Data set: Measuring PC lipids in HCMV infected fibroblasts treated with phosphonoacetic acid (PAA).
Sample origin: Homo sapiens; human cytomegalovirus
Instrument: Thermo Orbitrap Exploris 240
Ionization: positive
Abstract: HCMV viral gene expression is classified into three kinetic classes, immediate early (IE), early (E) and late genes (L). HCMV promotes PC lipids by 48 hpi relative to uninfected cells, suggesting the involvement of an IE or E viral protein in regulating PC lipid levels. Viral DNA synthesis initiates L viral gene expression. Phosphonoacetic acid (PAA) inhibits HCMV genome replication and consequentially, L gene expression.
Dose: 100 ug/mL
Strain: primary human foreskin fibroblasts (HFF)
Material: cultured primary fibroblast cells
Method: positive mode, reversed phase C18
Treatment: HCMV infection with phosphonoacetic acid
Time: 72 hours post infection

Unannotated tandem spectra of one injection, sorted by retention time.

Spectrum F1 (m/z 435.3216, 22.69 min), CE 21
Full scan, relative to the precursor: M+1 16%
64.9027(8793)
103.9553(9252)
129.8848(9936)
131.8285(8910)
140.1823(9047)
218.8629(9750)
254.1869(9164)
290.0462(9999)
327.3697(9413)

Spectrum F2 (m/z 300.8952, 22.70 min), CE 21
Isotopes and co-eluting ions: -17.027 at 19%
164.9204(9999)
180.8946(9359)
204.7763(4069)

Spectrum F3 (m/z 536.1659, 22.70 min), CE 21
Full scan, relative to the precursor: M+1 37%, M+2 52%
63.0579(1448)
86.9836(1543)
112.1189(1623)
203.0851(9999)
281.0526(2025)
299.0624(1701)
433.3922(1988)
473.0733(1539)
536.1650(3808)

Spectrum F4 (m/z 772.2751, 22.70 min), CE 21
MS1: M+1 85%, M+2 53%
151.8713(5200)
164.2049(4316)
184.0730(6684)
274.1485(4599)
286.0871(4406)
325.2502(5146)
528.0208(4965)
555.9386(4816)
772.2747(9999)

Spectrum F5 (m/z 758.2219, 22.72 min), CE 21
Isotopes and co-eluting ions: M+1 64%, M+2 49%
149.0450(753)
184.0735(710)
221.0844(641)
225.0429(338)
239.0945(418)
281.0509(1237)
299.0617(2663)
341.0194(576)
355.0701(977)
359.0280(1279)
415.0377(1321)
429.0893(1350)
503.1057(1136)
758.2217(9999)

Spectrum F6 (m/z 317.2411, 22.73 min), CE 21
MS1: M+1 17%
102.1276(9999)
133.0696(2257)
185.1073(1966)
245.1456(2070)
276.0266(2212)

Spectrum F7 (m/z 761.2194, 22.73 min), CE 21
82.0692(583)
184.0735(9999)
203.0851(3144)
299.0616(916)
301.3763(580)
473.9494(579)
505.1056(830)
631.7557(529)
697.4211(516)
761.2212(8398)

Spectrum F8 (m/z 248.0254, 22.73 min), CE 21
102.9165(645)
169.1497(707)
174.9729(2646)
248.0254(9999)

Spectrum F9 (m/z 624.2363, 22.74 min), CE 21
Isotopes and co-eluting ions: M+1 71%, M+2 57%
122.1214(4421)
182.0175(4582)
295.1037(8930)
299.0615(5981)
325.8656(4450)
387.1880(4382)
449.0360(4794)
471.7910(5288)
555.0854(5175)
624.2341(9999)

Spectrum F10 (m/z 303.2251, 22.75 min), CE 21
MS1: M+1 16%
79.1105(2409)
102.1275(9999)
133.9940(1916)
149.9429(1974)
171.1363(2219)
224.0219(2149)
239.8596(2759)

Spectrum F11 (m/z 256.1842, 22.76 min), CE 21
68.9999(67)
157.0795(62)
192.8155(60)
194.0093(1163)
201.8660(66)
256.1842(9999)

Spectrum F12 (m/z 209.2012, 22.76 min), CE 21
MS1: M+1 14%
76.0541(94)
149.0234(242)
209.2012(9999)

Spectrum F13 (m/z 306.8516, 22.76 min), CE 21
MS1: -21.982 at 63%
164.9207(7143)
265.1545(1877)
306.8513(9999)

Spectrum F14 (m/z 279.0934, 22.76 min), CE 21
55.0159(551)
57.0699(811)
57.9518(482)
77.9097(556)
115.0908(631)
149.0233(9999)
164.9206(641)
167.0340(3366)
238.2314(620)
245.1559(553)
251.0700(805)
279.0934(5395)

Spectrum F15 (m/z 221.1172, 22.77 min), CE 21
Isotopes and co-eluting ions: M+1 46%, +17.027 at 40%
90.9768(1642)
165.0541(917)
178.9081(790)
221.1171(9999)

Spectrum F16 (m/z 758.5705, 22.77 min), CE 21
149.0449(2693)
184.0732(1786)
221.0843(2869)
239.0950(2043)
281.0506(5235)
299.0615(9999)
300.0619(1871)
341.0182(2285)
355.0698(4738)
359.0288(4082)
415.0367(3970)
429.0889(4377)
503.1075(2720)
758.5687(1478)

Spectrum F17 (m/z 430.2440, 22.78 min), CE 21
59.9574(2062)
98.9252(1863)
98.9842(3737)
158.9642(4829)
202.0774(9999)
203.9505(1673)
224.2104(2010)
272.2702(2088)
294.8789(1622)
360.0297(2544)
400.2192(1676)
430.2447(5273)

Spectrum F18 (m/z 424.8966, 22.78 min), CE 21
85.8730(1332)
136.0320(1426)
136.0707(1478)
158.9640(3242)
202.0777(9999)
227.0636(1439)
233.0351(1543)
308.3468(1566)
378.4553(1533)
424.8969(3305)

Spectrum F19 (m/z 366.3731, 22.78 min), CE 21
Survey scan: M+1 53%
189.1381(936)
202.0777(4729)
343.7415(947)
357.0160(968)
366.3733(9999)

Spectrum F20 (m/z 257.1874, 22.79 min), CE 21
74.9772(548)
137.0096(536)
151.0644(567)
195.0124(1249)
202.0779(2984)
203.0820(493)
257.1876(9999)

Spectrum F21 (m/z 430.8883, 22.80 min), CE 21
98.9843(1763)
158.9639(6645)
202.0779(9999)
203.0856(2210)
208.9529(2079)
294.8765(2115)
307.3600(1866)
343.8921(1671)
403.8401(1914)

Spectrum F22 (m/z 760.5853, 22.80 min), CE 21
149.0445(873)
184.0732(8487)
202.0775(2971)
203.0835(848)
225.0432(1110)
281.0515(1455)
299.0621(2601)
300.0616(790)
301.0593(1482)
355.0686(1109)
429.0883(930)
431.0876(1303)
505.1045(1160)
760.5849(9999)

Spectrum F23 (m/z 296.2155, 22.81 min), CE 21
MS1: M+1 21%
90.9766(796)
93.8586(310)
125.1073(2453)
174.1973(337)
200.7910(270)
202.0772(1636)
207.1856(5136)
242.0607(314)
296.2154(9999)

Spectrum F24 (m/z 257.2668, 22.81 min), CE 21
60.9391(373)
65.9068(474)
120.8544(343)
154.0831(343)
172.8984(421)
195.0127(898)
202.0776(2131)
257.2669(9999)

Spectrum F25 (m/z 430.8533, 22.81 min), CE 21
74.9132(1512)
98.8631(1511)
98.9842(2981)
158.9642(6586)
202.0776(9999)
208.9532(2024)
267.7780(1600)
298.0013(1611)
409.7199(1671)
430.8517(3506)

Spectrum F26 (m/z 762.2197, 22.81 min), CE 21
184.0733(8852)
202.0774(5014)
203.0841(1182)
263.0023(1180)
577.5245(1509)
762.2189(9999)

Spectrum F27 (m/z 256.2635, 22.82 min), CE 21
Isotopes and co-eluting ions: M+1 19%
54.9708(69)
56.0592(71)
71.0612(66)
182.1617(68)
194.0091(1182)
221.2768(68)
256.2633(9999)

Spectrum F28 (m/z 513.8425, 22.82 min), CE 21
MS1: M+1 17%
60.0743(8632)
119.0324(8188)
142.9764(7216)
172.8991(7201)
179.0708(7118)
252.9870(7558)
333.2797(9999)
362.8465(8276)
377.4511(9540)

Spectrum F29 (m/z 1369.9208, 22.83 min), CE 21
160.9189(8041)
200.2408(8241)
248.0522(9999)
320.1405(9979)
570.2797(9125)
657.2788(8339)
659.5540(9521)
844.0099(7983)
938.0622(8422)

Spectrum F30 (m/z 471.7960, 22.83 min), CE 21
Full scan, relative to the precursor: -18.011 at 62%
61.7033(8798)
72.2283(9999)
89.3024(8754)
102.1918(7612)
126.2885(8529)
129.1792(8500)
136.8712(8285)
139.0710(8612)
166.5465(8246)

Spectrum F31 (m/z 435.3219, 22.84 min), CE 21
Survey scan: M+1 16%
114.8564(9999)
148.9798(9726)
188.0282(9564)
204.8995(9530)
431.8369(9584)

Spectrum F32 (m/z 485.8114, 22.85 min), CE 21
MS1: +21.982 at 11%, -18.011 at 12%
54.5661(9428)
62.1028(9467)
66.3050(8832)
70.5990(9418)
96.0803(9906)
128.0505(9999)
167.0195(9613)

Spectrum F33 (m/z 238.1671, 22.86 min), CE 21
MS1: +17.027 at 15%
100.9102(643)
124.9537(602)
131.0856(1514)
132.0890(2654)
196.2112(605)
203.0856(2937)
212.0712(722)
238.1670(9999)

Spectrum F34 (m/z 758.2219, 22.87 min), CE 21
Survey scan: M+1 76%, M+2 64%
149.0449(961)
184.0735(568)
221.0844(584)
225.0432(432)
239.0947(583)
281.0514(1867)
299.0615(3266)
341.0176(861)
355.0703(1787)
359.0281(1782)
415.0370(1442)
429.0877(1305)
503.1076(850)
758.2213(9999)

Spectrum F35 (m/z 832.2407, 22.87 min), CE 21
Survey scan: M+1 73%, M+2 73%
99.9333(508)
221.0845(1345)
239.0950(992)
281.0511(934)
299.0619(2069)
341.0177(499)
355.0697(6098)
359.0297(1075)
415.0359(774)
429.0877(511)
538.6125(460)
577.8251(481)
673.5815(467)
832.2394(9999)

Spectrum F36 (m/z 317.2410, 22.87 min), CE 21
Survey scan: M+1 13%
85.0209(1716)
102.1277(9999)
105.9980(1704)
166.1530(1931)
180.8943(1827)
188.0297(1642)
202.0900(2873)

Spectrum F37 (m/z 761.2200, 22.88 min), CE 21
184.0733(9999)
185.0770(547)
299.0621(623)
357.0671(420)
761.2204(4912)

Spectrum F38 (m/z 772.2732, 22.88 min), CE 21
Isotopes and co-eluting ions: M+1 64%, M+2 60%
145.9229(4423)
157.8034(4365)
158.9628(4626)
166.2039(4235)
214.0088(4467)
221.0832(4589)
418.3694(4138)
473.4451(4130)
626.6202(4467)
772.2713(9999)

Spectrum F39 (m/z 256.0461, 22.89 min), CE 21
52.0526(406)
103.0178(384)
165.8522(611)
194.0093(6573)
256.0459(9999)

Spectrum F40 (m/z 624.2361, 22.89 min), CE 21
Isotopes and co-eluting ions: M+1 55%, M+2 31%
221.0848(5170)
239.0951(2966)
281.9754(2605)
295.1032(2705)
341.0558(2905)
624.2355(9999)

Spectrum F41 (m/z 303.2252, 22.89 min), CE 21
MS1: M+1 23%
75.0469(1836)
102.1278(8456)
186.8593(2193)
203.0859(9999)
243.0833(2106)

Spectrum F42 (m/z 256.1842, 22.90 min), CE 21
52.9924(82)
102.0913(99)
179.0292(74)
194.0093(1047)
245.8781(84)
256.1842(9999)

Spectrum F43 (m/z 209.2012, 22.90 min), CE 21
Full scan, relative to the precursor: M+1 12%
47.9471(101)
59.0180(110)
128.9383(106)
149.0237(184)
207.0938(99)
209.2012(9999)

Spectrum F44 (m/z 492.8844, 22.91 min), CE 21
102.1277(9999)
158.9642(845)
326.6563(531)
460.0793(514)
492.8835(537)

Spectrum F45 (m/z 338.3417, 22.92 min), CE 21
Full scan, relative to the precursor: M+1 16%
72.0607(493)
95.9220(508)
105.0459(525)
141.0530(558)
206.8731(550)
256.2621(693)
338.3417(9999)

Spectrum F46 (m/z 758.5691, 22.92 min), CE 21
149.0446(2635)
184.0733(5105)
203.0854(3561)
221.0842(2714)
239.0948(2211)
281.0510(3871)
299.0617(9999)
341.0175(2954)
355.0700(3644)
359.0286(4514)
415.0365(4535)
429.0889(3858)
503.1080(2650)
758.5659(2628)

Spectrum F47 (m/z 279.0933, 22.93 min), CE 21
50.0629(787)
57.0700(1438)
119.8724(704)
149.0234(9999)
167.0337(3828)
174.1550(688)
279.0930(5673)

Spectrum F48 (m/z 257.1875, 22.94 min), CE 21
56.0760(556)
108.0423(648)
130.9822(623)
143.9994(574)
195.0131(811)
238.8401(640)
257.1877(9999)

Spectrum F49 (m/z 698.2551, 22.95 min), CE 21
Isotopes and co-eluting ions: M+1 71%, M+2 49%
152.8239(1911)
156.0195(1958)
221.0845(7079)
225.0426(2268)
239.0945(3825)
295.1041(3567)
299.0612(3259)
369.1227(6640)
390.2840(2010)
408.3630(2102)
509.9382(2328)
593.6931(2060)
595.7538(1953)
698.2542(9999)

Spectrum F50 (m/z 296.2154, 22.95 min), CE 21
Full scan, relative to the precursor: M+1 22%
90.9766(1495)
92.9107(362)
125.1073(1869)
207.1855(3466)
296.2155(9999)

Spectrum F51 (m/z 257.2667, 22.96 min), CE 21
56.9944(442)
58.9539(434)
70.0844(487)
82.0756(488)
187.8643(411)
196.0056(543)
203.0859(2680)
209.0430(384)
257.2669(9999)

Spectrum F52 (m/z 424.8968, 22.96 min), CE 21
79.0989(2193)
108.0183(1784)
158.9642(5976)
180.9691(1738)
198.9160(2082)
203.0860(9999)
260.7290(1966)
299.2861(1903)
376.1725(1996)
421.7902(1996)
424.8981(2590)

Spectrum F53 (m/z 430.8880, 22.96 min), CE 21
80.0706(1232)
98.9841(2524)
148.0802(1289)
158.9641(8022)
203.0851(9999)
294.7836(1338)
313.9881(1451)
320.9179(1694)
430.8863(1728)

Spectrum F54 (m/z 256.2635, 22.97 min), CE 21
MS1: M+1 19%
88.0756(84)
108.9867(74)
118.0449(79)
194.0092(1278)
203.0852(466)
256.2634(9999)

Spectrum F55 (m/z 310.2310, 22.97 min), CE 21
76.9202(1243)
87.9000(1099)
105.0723(1178)
112.0022(1123)
125.1070(1697)
207.1860(3950)
310.2312(9999)

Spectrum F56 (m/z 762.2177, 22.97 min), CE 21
146.9449(726)
184.0734(9999)
185.0767(1532)
230.8628(715)
762.2183(4021)

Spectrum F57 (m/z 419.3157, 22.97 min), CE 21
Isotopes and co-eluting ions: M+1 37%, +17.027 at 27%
134.0869(9999)
149.0230(9521)
170.1618(8495)
222.7502(9296)

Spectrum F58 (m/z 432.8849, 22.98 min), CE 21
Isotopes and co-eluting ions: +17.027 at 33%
52.5937(5288)
98.9844(9999)
105.5052(5385)
124.4087(5322)
178.1066(5214)
222.5051(5790)
432.8860(7153)

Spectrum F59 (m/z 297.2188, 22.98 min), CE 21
70.0410(1949)
186.9677(1966)
207.1855(3069)
208.1891(3125)
237.7371(1950)
297.2188(9999)

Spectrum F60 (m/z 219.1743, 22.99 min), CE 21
103.8955(602)
123.8441(505)
138.9304(522)
161.1615(580)
188.8217(510)
219.1742(9999)
